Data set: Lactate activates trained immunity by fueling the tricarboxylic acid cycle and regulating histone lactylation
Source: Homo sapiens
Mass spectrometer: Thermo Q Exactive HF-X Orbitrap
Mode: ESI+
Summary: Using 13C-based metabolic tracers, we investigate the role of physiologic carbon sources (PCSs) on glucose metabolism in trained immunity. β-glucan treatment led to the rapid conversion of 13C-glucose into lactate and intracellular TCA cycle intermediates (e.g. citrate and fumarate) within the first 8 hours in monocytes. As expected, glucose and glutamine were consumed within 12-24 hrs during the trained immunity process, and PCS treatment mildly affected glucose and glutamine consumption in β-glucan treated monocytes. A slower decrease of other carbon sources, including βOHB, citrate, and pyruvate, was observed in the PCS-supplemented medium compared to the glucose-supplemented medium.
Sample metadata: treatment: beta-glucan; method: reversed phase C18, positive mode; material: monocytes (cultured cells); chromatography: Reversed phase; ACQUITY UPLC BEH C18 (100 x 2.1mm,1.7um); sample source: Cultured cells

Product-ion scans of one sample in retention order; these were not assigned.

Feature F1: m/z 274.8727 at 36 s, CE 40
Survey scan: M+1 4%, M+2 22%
mz,intensity
122.9245,100
190.9121,4
206.8863,2
207.0507,1

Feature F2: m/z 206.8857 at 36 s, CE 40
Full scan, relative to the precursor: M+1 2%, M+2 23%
mz,intensity
122.9245,100

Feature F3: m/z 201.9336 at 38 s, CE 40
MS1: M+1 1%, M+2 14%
mz,intensity
140.9114,3
201.9337,100

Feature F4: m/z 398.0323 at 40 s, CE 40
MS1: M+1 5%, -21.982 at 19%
mz,intensity
148.0039,100
273.0182,3

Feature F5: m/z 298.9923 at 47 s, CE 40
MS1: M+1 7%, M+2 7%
mz,intensity
102.0550,13
132.1693,12
136.0618,15
145.8309,12
272.8984,12
280.9626,14
280.9823,29
298.9925,100

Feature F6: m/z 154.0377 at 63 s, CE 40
mz,intensity
55.0294,3
56.0327,2
81.0083,1
82.0400,3
83.0434,3
110.0350,35
111.0321,25
111.0384,100
128.0455,8
129.0428,5
129.0490,23
137.0116,2
137.0175,10
154.0379,48

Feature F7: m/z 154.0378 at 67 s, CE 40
mz,intensity
55.0293,3
56.0328,2
81.0084,1
82.0400,3
83.0433,4
110.0350,34
111.0319,23
111.0382,100
128.0454,8
129.0426,5
129.0488,22
137.0112,2
137.0175,12
154.0377,56

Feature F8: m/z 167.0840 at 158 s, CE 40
mz,intensity
94.0732,2
103.0543,2
104.0576,9
108.0525,2
120.0808,15
121.0841,100
122.0874,1
132.0526,3

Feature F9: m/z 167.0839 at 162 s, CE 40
mz,intensity
94.0733,2
103.0542,2
104.0576,9
108.0525,2
120.0808,15
121.0841,100
122.0873,1
132.0525,3

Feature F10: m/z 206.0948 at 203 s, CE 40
mz,intensity
118.0651,12
118.0727,2
119.0685,27
131.0685,2
133.0841,7
143.0681,3
144.0757,5
145.0842,17
146.0601,21
147.0634,74
160.0951,9
171.0634,8
188.0708,3
189.0741,100

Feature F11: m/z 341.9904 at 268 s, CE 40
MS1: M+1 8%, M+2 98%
mz,intensity
86.0965,64
208.9477,54
298.2968,54
303.7498,100

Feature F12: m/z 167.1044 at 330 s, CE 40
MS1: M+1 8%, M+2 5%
mz,intensity
79.0542,39
93.0701,35
107.0604,26
107.0855,35
114.0661,27
121.0761,27
121.0841,36
126.0547,21
139.0754,27
139.0870,19
149.0713,18
149.0963,18
149.1074,30
167.1044,100
